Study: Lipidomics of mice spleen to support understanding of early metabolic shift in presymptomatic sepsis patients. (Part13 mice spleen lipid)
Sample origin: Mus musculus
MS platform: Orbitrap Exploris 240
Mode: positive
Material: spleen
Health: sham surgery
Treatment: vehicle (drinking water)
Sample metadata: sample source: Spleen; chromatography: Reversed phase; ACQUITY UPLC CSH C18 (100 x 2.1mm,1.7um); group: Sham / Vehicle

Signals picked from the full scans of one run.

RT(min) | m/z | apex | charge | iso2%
3.74 | 723.142 | 1.6e7 | 1 | 54
3.74 | 744.263 | 1.6e7 | 1 | 52
3.74 | 686.188 | 1.4e7 | - | -
3.74 | 355.070 | 1.2e7 | 1 | 18
3.74 | 223.064 | 1.0e7 | - | -
3.74 | 707.169 | 1.0e7 | 1 | 51
3.74 | 429.088 | 7.9e6 | 1 | -
3.74 | 703.150 | 7.4e6 | 1 | -
3.74 | 203.086 | 6.7e6 | - | -
3.74 | 359.029 | 5.9e6 | - | -
3.74 | 297.082 | 5.3e6 | - | -
3.74 | 225.043 | 4.6e6 | - | -
3.74 | 463.131 | 4.1e6 | - | -
3.74 | 464.131 | 2.8e6 | - | -
3.75 | 202.078 | 3.5e7 | 1 | -
3.75 | 687.185 | 1.2e7 | 1 | 18
3.75 | 299.062 | 4.4e6 | - | -
3.77 | 594.158 | 7.2e6 | 1 | 32
3.78 | 593.158 | 1.2e7 | - | -
3.79 | 628.194 | 6.6e6 | 1 | 54
3.84 | 572.422 | 2.9e6 | 1 | 9
3.93 | 338.342 | 4.1e7 | 1 | 3
3.93 | 675.676 | 3.0e7 | 1 | 12
3.95 | 688.162 | 5.3e6 | 1 | 51
4.09 | 470.420 | 5.3e6 | 1 | 6
4.12 | 667.177 | 1.0e7 | 1 | 47
4.16 | 596.223 | 1.5e8 | 1 | 37
4.16 | 519.139 | 2.1e7 | 1 | 31
4.16 | 624.255 | 9.7e6 | 1 | 35
4.17 | 503.887 | 3.2e6 | 2 | -
4.36 | 762.180 | 2.5e7 | 1 | 60
4.39 | 790.212 | 3.2e6 | 1 | 60
4.45 | 552.197 | 3.0e7 | 1 | 35
4.45 | 371.101 | 5.8e6 | 1 | 19
4.51 | 801.552 | 6.8e6 | 1 | 15
4.51 | 822.482 | 4.7e6 | 1 | 20
4.55 | 751.619 | 3.2e6 | 1 | 14
4.56 | 612.163 | 7.4e7 | 1 | 42
4.56 | 595.137 | 3.7e6 | 1 | 47
4.60 | 554.442 | 6.2e6 | 1 | 8
4.72 | 552.197 | 7.3e6 | 1 | 36
4.75 | 202.078 | 3.2e7 | 1 | -
4.75 | 778.156 | 4.8e6 | - | -
4.75 | 790.247 | 3.1e6 | 1 | 71
4.76 | 776.232 | 1.4e9 | 1 | 60
4.76 | 742.196 | 1.5e7 | - | -
4.76 | 797.162 | 1.3e7 | 1 | 55
4.76 | 743.194 | 1.3e7 | 1 | 23
4.76 | 371.101 | 6.7e6 | 1 | -
4.76 | 355.070 | 6.5e6 | 1 | -
4.76 | 203.086 | 6.1e6 | - | -
4.76 | 781.187 | 6.1e6 | 1 | 82
4.76 | 445.120 | 4.8e6 | - | -
4.76 | 817.259 | 3.2e6 | - | -
4.76 | 359.029 | 3.1e6 | - | -
4.77 | 832.295 | 2.6e7 | 1 | 56
4.77 | 741.195 | 1.9e7 | - | -
4.77 | 818.281 | 1.3e7 | 1 | 75
4.77 | 299.062 | 4.5e6 | - | -
4.77 | 429.089 | 2.8e6 | - | -
4.78 | 804.264 | 5.9e7 | 1 | 53
4.78 | 803.245 | 3.8e6 | - | -
4.80 | 726.530 | 1.5e7 | 1 | 12
4.81 | 670.468 | 1.2e7 | 1 | 12
4.83 | 698.499 | 3.7e6 | 1 | -
4.86 | 552.197 | 3.2e6 | 1 | 33
4.92 | 762.180 | 5.0e7 | 1 | 57
4.92 | 790.211 | 3.2e6 | 1 | 58
5.02 | 568.457 | 8.6e6 | 1 | 8
5.27 | 686.182 | 3.8e6 | 1 | 49
5.29 | 783.110 | 3.0e6 | 1 | 60
5.30 | 762.180 | 3.4e7 | 1 | 59
5.30 | 790.212 | 1.1e7 | 1 | 58
5.30 | 804.227 | 3.6e6 | 1 | 61
5.39 | 854.570 | 6.5e6 | 1 | 18
5.42 | 670.242 | 1.7e8 | 1 | 45
5.42 | 593.158 | 5.0e6 | 1 | 41
5.42 | 912.197 | 3.4e6 | 1 | 76
5.43 | 698.274 | 5.2e6 | 1 | 51
5.54 | 762.180 | 6.8e6 | 1 | 59
5.56 | 790.212 | 3.6e6 | 1 | 58
5.67 | 912.197 | 3.8e6 | 1 | 75
5.74 | 780.554 | 9.0e6 | 1 | 15
5.75 | 686.182 | 4.6e7 | 1 | 50
5.75 | 830.570 | 1.0e7 | 1 | 16
5.76 | 742.245 | 4.8e6 | 1 | 53
5.76 | 730.538 | 4.7e6 | 1 | 14
5.76 | 836.199 | 3.9e6 | 1 | 67
5.84 | 912.197 | 7.0e6 | 1 | 77
5.85 | 968.260 | 3.3e6 | 1 | 75
5.88 | 626.216 | 4.3e7 | 1 | 43
5.98 | 756.554 | 1.0e7 | 1 | 12
5.98 | 762.180 | 6.5e6 | 1 | 56
5.99 | 593.158 | 3.1e6 | 1 | 42
6.09 | 806.569 | 5.2e7 | 1 | 14
6.09 | 780.554 | 9.2e6 | 1 | 15
6.09 | 702.214 | 5.9e6 | 1 | 53
6.09 | 685.187 | 3.4e6 | - | -
6.09 | 788.522 | 2.9e6 | 1 | 14
6.13 | 911.312 | 2.8e6 | - | -
6.14 | 877.261 | 3.2e6 | - | -
6.15 | 299.062 | 5.1e6 | 1 | -
6.15 | 818.211 | 4.6e6 | 1 | -
6.15 | 359.029 | 3.1e6 | - | -
6.15 | 864.266 | 2.7e6 | 1 | 68
6.16 | 850.251 | 1.1e9 | 1 | 69
6.16 | 202.078 | 1.8e7 | 1 | -
6.16 | 892.299 | 1.2e7 | 1 | 67
6.16 | 355.070 | 5.7e6 | 1 | 18
6.16 | 851.336 | 5.0e6 | - | -
6.16 | 203.086 | 3.7e6 | - | -
6.17 | 878.283 | 5.2e7 | 1 | 63
6.17 | 906.314 | 2.6e7 | 1 | 80
6.17 | 815.214 | 1.0e7 | 1 | -
6.17 | 871.180 | 9.3e6 | 1 | 83
6.17 | 851.144 | 6.1e6 | 1 | 44
6.17 | 895.302 | 4.7e6 | 1 | -
6.17 | 851.166 | 4.5e6 | - | -
6.17 | 858.248 | 2.9e6 | - | -
6.26 | 626.216 | 5.8e6 | 1 | 39
6.27 | 582.473 | 3.0e6 | 1 | 9
6.29 | 730.245 | 6.9e6 | 1 | 51
6.31 | 702.214 | 3.2e7 | 1 | 49
6.31 | 685.187 | 8.4e6 | 1 | 50
6.31 | 595.137 | 6.9e6 | 1 | 39
6.31 | 723.143 | 3.7e6 | 1 | 57
6.31 | 744.260 | 3.2e6 | 1 | 49
6.35 | 782.569 | 4.3e7 | 1 | 12
6.35 | 754.562 | 1.1e7 | 1 | -
6.35 | 698.499 | 9.7e6 | 1 | 12
6.35 | 836.199 | 5.6e6 | 1 | 65
6.35 | 768.553 | 2.7e6 | 1 | 16
6.48 | 626.216 | 2.9e6 | 1 | 39
6.53 | 723.143 | 8.9e6 | 1 | 54
6.56 | 702.214 | 1.2e8 | 1 | 50
6.56 | 595.137 | 2.2e7 | 1 | 40
6.56 | 707.169 | 9.2e6 | 1 | 49
6.56 | 744.260 | 8.9e6 | 1 | 49
6.56 | 685.187 | 5.9e6 | - | -
6.57 | 730.245 | 2.8e7 | 1 | 48
6.57 | 667.177 | 1.2e7 | 1 | 44
6.57 | 686.187 | 4.3e6 | 1 | 37
6.59 | 764.520 | 5.7e6 | 1 | 16
6.60 | 759.588 | 8.9e6 | 1 | 13
6.60 | 832.585 | 8.6e6 | 1 | 16
6.61 | 816.590 | 3.9e6 | 1 | 18
6.61 | 570.547 | 3.7e6 | 1 | 8
6.62 | 756.554 | 1.8e7 | 1 | 12
6.62 | 882.601 | 4.7e6 | 1 | 18
6.62 | 369.352 | 3.5e6 | 1 | -
6.62 | 794.570 | 3.3e6 | 1 | 20
6.63 | 744.554 | 1.6e7 | 1 | 12
6.63 | 790.537 | 3.8e6 | 1 | 8
6.67 | 766.575 | 6.2e6 | 1 | 10
6.67 | 762.507 | 3.4e6 | 1 | -
6.70 | 722.548 | 2.9e6 | 2 | -
6.71 | 703.575 | 3.2e8 | 1 | 11
6.73 | 725.557 | 1.0e7 | 1 | 12
6.73 | 202.078 | 3.1e6 | - | -
6.80 | 828.551 | 4.9e6 | 1 | 21
6.81 | 806.569 | 9.6e7 | 1 | 20
6.88 | 706.538 | 2.7e7 | 1 | 11
7.01 | 738.647 | 7.4e6 | 1 | 11
7.03 | 832.585 | 1.3e7 | 1 | 16
7.05 | 836.544 | 1.3e7 | 1 | 15
7.08 | 792.590 | 7.1e6 | 1 | 14
7.09 | 858.601 | 5.4e6 | 1 | 16
7.17 | 744.260 | 1.4e8 | 1 | 54
7.17 | 772.292 | 6.0e6 | 1 | 50
7.23 | 536.165 | 1.1e7 | 1 | 31
7.27 | 732.554 | 7.2e7 | 1 | 12
7.27 | 904.591 | 4.9e7 | 1 | 17
7.27 | 887.564 | 1.1e7 | 1 | 16
7.27 | 627.535 | 7.3e6 | 1 | 12
7.32 | 782.569 | 1.1e9 | 1 | 13
7.32 | 764.522 | 4.0e7 | 1 | 14
7.33 | 202.078 | 9.6e6 | 1 | -
7.34 | 820.525 | 8.5e6 | 1 | 21
7.35 | 804.551 | 3.0e7 | 1 | 16
7.41 | 748.527 | 7.3e6 | 1 | 14
7.50 | 880.262 | 6.4e6 | 1 | 69
7.51 | 908.293 | 4.8e6 | 1 | 65
7.52 | 760.201 | 2.2e7 | 1 | 58
7.52 | 705.591 | 7.7e6 | 1 | 11
7.52 | 817.193 | 3.5e6 | 1 | 60
7.52 | 894.277 | 3.2e6 | 1 | 82
7.53 | 852.230 | 2.5e7 | 1 | 69
7.53 | 830.567 | 7.9e6 | 1 | -
7.55 | 808.585 | 2.1e8 | 1 | 15
7.55 | 790.538 | 1.7e7 | 1 | 15
7.55 | 836.198 | 3.0e6 | 1 | 56
7.57 | 812.544 | 3.0e7 | 1 | 15
7.59 | 700.573 | 3.6e6 | 1 | -
7.62 | 202.078 | 7.2e6 | - | -
7.62 | 759.644 | 3.1e6 | - | -
7.63 | 758.569 | 1.1e9 | 1 | 12
7.63 | 780.551 | 3.0e7 | 1 | -
7.63 | 796.525 | 8.1e6 | 1 | 16
7.63 | 790.576 | 7.9e6 | 1 | 17
7.63 | 669.155 | 3.0e6 | - | -
7.64 | 838.560 | 5.6e6 | 1 | 15
7.66 | 776.232 | 2.4e7 | 1 | 52
7.66 | 741.195 | 1.5e7 | 1 | 54
7.71 | 804.264 | 6.2e6 | 1 | 56
7.82 | 700.234 | 3.9e7 | 1 | 50
7.86 | 788.544 | 7.6e6 | 1 | -
7.87 | 784.585 | 1.6e8 | 1 | 13
7.87 | 834.601 | 2.5e7 | 1 | 15
7.87 | 806.567 | 9.1e6 | 1 | -
7.88 | 740.523 | 3.2e7 | 1 | 13
7.92 | 720.554 | 1.5e7 | 1 | 12
8.01 | 792.591 | 9.5e6 | 1 | 19
8.03 | 966.317 | 1.0e7 | 1 | 83
8.03 | 299.062 | 3.0e6 | 1 | -
8.03 | 815.215 | 2.7e6 | 1 | 64
8.04 | 924.271 | 7.6e8 | 1 | 80
8.04 | 980.333 | 2.8e7 | 1 | 83
8.04 | 945.199 | 5.8e6 | 1 | 84
8.04 | 925.149 | 4.9e6 | 1 | 48
8.04 | 355.070 | 3.6e6 | - | -
8.04 | 925.173 | 3.5e6 | - | -
8.04 | 926.171 | 3.3e6 | 1 | -
8.04 | 359.029 | 3.2e6 | 1 | 19
8.05 | 952.301 | 3.0e7 | 1 | 81
8.05 | 202.078 | 8.9e6 | 1 | -
8.05 | 925.393 | 4.9e6 | 1 | 48
8.05 | 743.175 | 3.9e6 | 1 | 55
8.05 | 890.233 | 3.8e6 | 1 | 36
8.05 | 889.232 | 3.8e6 | - | -
8.05 | 951.282 | 3.0e6 | - | -
8.06 | 850.251 | 9.1e6 | 1 | 68
8.11 | 766.538 | 2.2e7 | 1 | 15
8.16 | 753.613 | 8.0e7 | 1 | 12
8.16 | 908.293 | 9.4e6 | 1 | 68
8.16 | 857.185 | 3.9e6 | 1 | 64
8.17 | 852.230 | 2.1e7 | 1 | 65
8.17 | 752.607 | 5.3e6 | - | -
8.17 | 894.278 | 5.1e6 | 1 | 71
8.17 | 873.160 | 3.4e6 | 1 | 70
8.17 | 817.193 | 3.0e6 | 1 | 61
8.18 | 880.262 | 1.2e7 | 1 | 70
8.20 | 810.601 | 1.5e7 | 1 | 14
8.20 | 818.606 | 1.5e7 | 1 | 15
8.23 | 716.523 | 1.1e7 | 1 | 12
8.24 | 784.585 | 5.8e7 | 1 | 14
8.24 | 766.575 | 4.2e7 | 1 | 14
8.24 | 746.570 | 6.8e6 | 1 | -
8.29 | 748.528 | 4.8e7 | 1 | 13
8.29 | 776.233 | 4.2e6 | 1 | 53
8.44 | 792.591 | 3.1e6 | 1 | -
8.46 | 796.585 | 5.9e6 | 1 | 14
8.48 | 742.538 | 5.9e6 | 1 | 12
8.50 | 718.575 | 3.6e6 | 1 | 10
8.53 | 774.543 | 7.6e6 | 1 | 14
8.66 | 768.590 | 3.7e7 | 1 | 13
8.81 | 772.585 | 4.7e6 | 1 | 14
8.86 | 794.606 | 6.6e7 | 1 | 14
8.92 | 816.588 | 3.8e6 | 1 | 18
8.94 | 1104.171 | 3.4e6 | - | -
8.98 | 724.528 | 9.3e7 | 1 | 11
8.98 | 820.622 | 5.2e6 | 1 | -
8.98 | 746.509 | 4.1e6 | 1 | -
8.98 | 886.632 | 3.4e6 | 1 | -
8.98 | 1105.171 | 3.4e6 | 1 | 70
8.98 | 1448.048 | 2.8e6 | 1 | 45
8.99 | 810.601 | 5.2e7 | 1 | 14
8.99 | 832.584 | 2.9e6 | 1 | -
9.03 | 731.606 | 2.7e7 | 1 | 12
9.03 | 744.590 | 2.1e7 | 1 | 11
9.05 | 834.601 | 4.2e7 | 1 | -
9.13 | 754.541 | 2.9e6 | 1 | -
9.15 | 734.569 | 9.4e8 | 1 | 11
9.15 | 756.551 | 3.8e7 | 1 | 11
9.15 | 750.543 | 3.6e7 | 1 | 13
9.15 | 1468.132 | 1.1e7 | 1 | 50
9.15 | 772.526 | 1.0e7 | 1 | -
9.15 | 1484.104 | 3.1e6 | 1 | 57
9.16 | 202.078 | 5.6e6 | 1 | -
9.18 | 837.618 | 4.2e6 | - | -
9.20 | 840.575 | 7.6e6 | 1 | 17
9.21 | 770.605 | 1.2e7 | 1 | 13
9.23 | 836.613 | 8.3e6 | - | -
9.39 | 700.528 | 4.1e6 | - | -
9.39 | 726.543 | 2.8e6 | - | -
9.44 | 760.585 | 4.1e8 | 1 | 12
9.44 | 782.567 | 2.2e7 | 1 | 12
9.44 | 798.541 | 5.0e6 | 1 | 18
9.54 | 818.279 | 1.0e8 | 1 | 62
9.54 | 846.311 | 4.1e6 | 1 | 66
9.54 | 926.251 | 3.5e6 | 1 | 80
9.55 | 610.184 | 1.1e7 | 1 | 41
9.55 | 752.559 | 3.4e6 | 1 | 15
9.67 | 520.509 | 1.1e7 | 1 | 7
9.67 | 560.501 | 8.9e6 | 1 | 9
9.67 | 611.609 | 3.6e6 | 1 | 10
9.68 | 538.519 | 1.5e7 | 1 | 9
9.70 | 768.554 | 5.9e6 | 1 | 14
9.71 | 790.560 | 6.7e6 | 1 | -
9.73 | 848.556 | 4.7e6 | 1 | 19
9.74 | 810.600 | 4.0e8 | 1 | 14
9.74 | 792.554 | 4.2e7 | 1 | 13
9.74 | 832.582 | 1.9e7 | 1 | 14
9.78 | 808.584 | 3.5e6 | 1 | -
9.79 | 786.601 | 8.7e7 | 1 | 14
9.83 | 834.220 | 8.8e6 | - | -
9.84 | 894.187 | 3.1e7 | 1 | 76
9.84 | 836.616 | 2.1e7 | 1 | 16
9.84 | 835.221 | 7.7e6 | 1 | 44
9.86 | 936.233 | 2.8e6 | - | -
9.86 | 937.235 | 2.8e6 | 1 | 51
9.87 | 922.218 | 5.5e6 | 1 | 74
10.15 | 1013.269 | 3.5e6 | 1 | 54
10.16 | 786.601 | 1.8e8 | 1 | 13
10.16 | 984.237 | 9.6e6 | 1 | 83
10.17 | 808.583 | 7.8e6 | 1 | -
10.17 | 718.538 | 4.9e6 | 1 | 11
10.18 | 1012.268 | 3.5e6 | - | -
10.23 | 812.616 | 9.7e6 | 1 | 16
10.28 | 1044.204 | 7.2e6 | 1 | 97
10.41 | 774.253 | 2.2e7 | 1 | 59
10.44 | 862.251 | 7.8e6 | 1 | 70
10.45 | 817.193 | 5.0e6 | 1 | 74
10.47 | 834.220 | 5.8e7 | 1 | 68
10.47 | 718.575 | 7.0e6 | 1 | 17
10.48 | 790.535 | 4.4e6 | 1 | 13
10.48 | 1042.337 | 4.4e6 | - | -
10.48 | 1019.217 | 3.2e6 | 1 | 99
10.48 | 771.563 | 3.1e6 | - | -
10.49 | 1026.320 | 2.7e7 | 1 | 89
10.49 | 1054.352 | 1.3e7 | 1 | 87
10.49 | 963.250 | 2.8e6 | - | -
10.51 | 998.289 | 4.5e8 | 1 | 90
10.51 | 1040.333 | 7.2e6 | 1 | -
10.51 | 999.153 | 3.3e6 | 1 | 54
10.51 | 1043.339 | 2.8e6 | 1 | -
10.52 | 768.554 | 9.9e7 | 1 | 13
10.52 | 202.078 | 9.6e6 | 1 | -
10.52 | 999.426 | 3.2e6 | 1 | 47
10.52 | 359.028 | 2.7e6 | 1 | 16
10.54 | 748.585 | 4.0e6 | - | -
10.56 | 663.454 | 9.0e7 | 1 | 11
10.56 | 744.553 | 4.6e6 | 1 | 14
10.57 | 736.543 | 2.4e8 | 1 | 12
10.57 | 680.480 | 6.3e7 | 1 | 11
10.57 | 722.528 | 3.0e7 | 1 | 13
10.57 | 685.436 | 1.5e7 | 1 | 13
10.57 | 701.410 | 1.3e7 | 1 | 18
10.57 | 764.574 | 1.1e7 | 1 | 15
10.57 | 1342.927 | 9.5e6 | 1 | 40
10.57 | 750.558 | 6.4e6 | 1 | 19
10.58 | 1398.990 | 1.6e7 | 1 | 53
10.59 | 708.512 | 5.9e7 | 1 | 12
10.59 | 706.496 | 5.3e6 | 1 | -
10.59 | 1370.958 | 3.9e6 | 1 | 46
10.60 | 795.573 | 3.0e6 | 1 | -
10.62 | 796.621 | 5.0e6 | 1 | 16
10.63 | 794.569 | 5.9e6 | - | -
10.72 | 984.237 | 5.9e6 | 1 | 90
10.92 | 834.220 | 3.8e6 | 1 | 67
10.93 | 720.590 | 2.2e7 | 1 | 11
10.94 | 744.554 | 1.1e7 | 1 | 13
10.99 | 812.616 | 1.1e7 | 1 | 15
11.03 | 752.559 | 1.3e7 | 1 | 13
11.04 | 776.559 | 8.3e6 | 1 | -
11.12 | 746.606 | 3.7e7 | 1 | 12
11.20 | 1044.204 | 3.1e6 | 1 | 98
11.43 | 834.220 | 1.5e7 | 1 | 67
11.55 | 796.622 | 4.9e6 | 1 | 14
11.95 | 752.559 | 1.8e7 | 1 | 13
11.95 | 838.632 | 5.9e6 | 1 | 16
12.05 | 759.638 | 5.1e6 | 1 | -
12.12 | 984.237 | 5.0e6 | 1 | 86
12.16 | 762.601 | 1.7e7 | 1 | 12
12.28 | 684.203 | 7.5e6 | 1 | 49
12.56 | 892.298 | 6.5e7 | 1 | 73
12.56 | 788.616 | 2.1e7 | 1 | -
12.56 | 811.669 | 1.5e7 | 1 | 15
12.56 | 920.330 | 3.0e6 | 1 | 72
12.59 | 790.623 | 2.8e6 | 1 | 4
12.66 | 908.239 | 3.9e6 | 1 | 73
12.77 | 1040.299 | 3.5e6 | 1 | 95
12.77 | 1012.268 | 2.8e6 | 1 | 88
12.83 | 796.585 | 7.1e6 | 1 | 14
13.05 | 984.237 | 1.0e7 | 1 | 87
13.06 | 1012.268 | 3.1e6 | 1 | 88
13.07 | 814.633 | 3.2e6 | 1 | -
13.15 | 774.253 | 1.9e7 | 1 | 60
13.15 | 667.177 | 6.1e6 | 1 | 45
13.15 | 757.227 | 4.5e6 | 1 | 62
13.17 | 824.652 | 3.0e6 | 1 | -
13.18 | 1072.308 | 8.4e8 | 1 | 100
13.18 | 1128.370 | 5.2e7 | 1 | 104
13.18 | 1114.351 | 1.2e7 | 1 | 101
13.18 | 355.070 | 4.3e6 | 1 | -
13.18 | 359.029 | 4.0e6 | 1 | -
13.18 | 268.978 | 2.7e6 | - | -
13.20 | 1101.339 | 3.5e7 | 1 | 53
13.20 | 1100.338 | 3.1e7 | - | -
13.20 | 202.078 | 2.0e7 | 1 | -
13.20 | 1113.334 | 4.4e6 | - | -
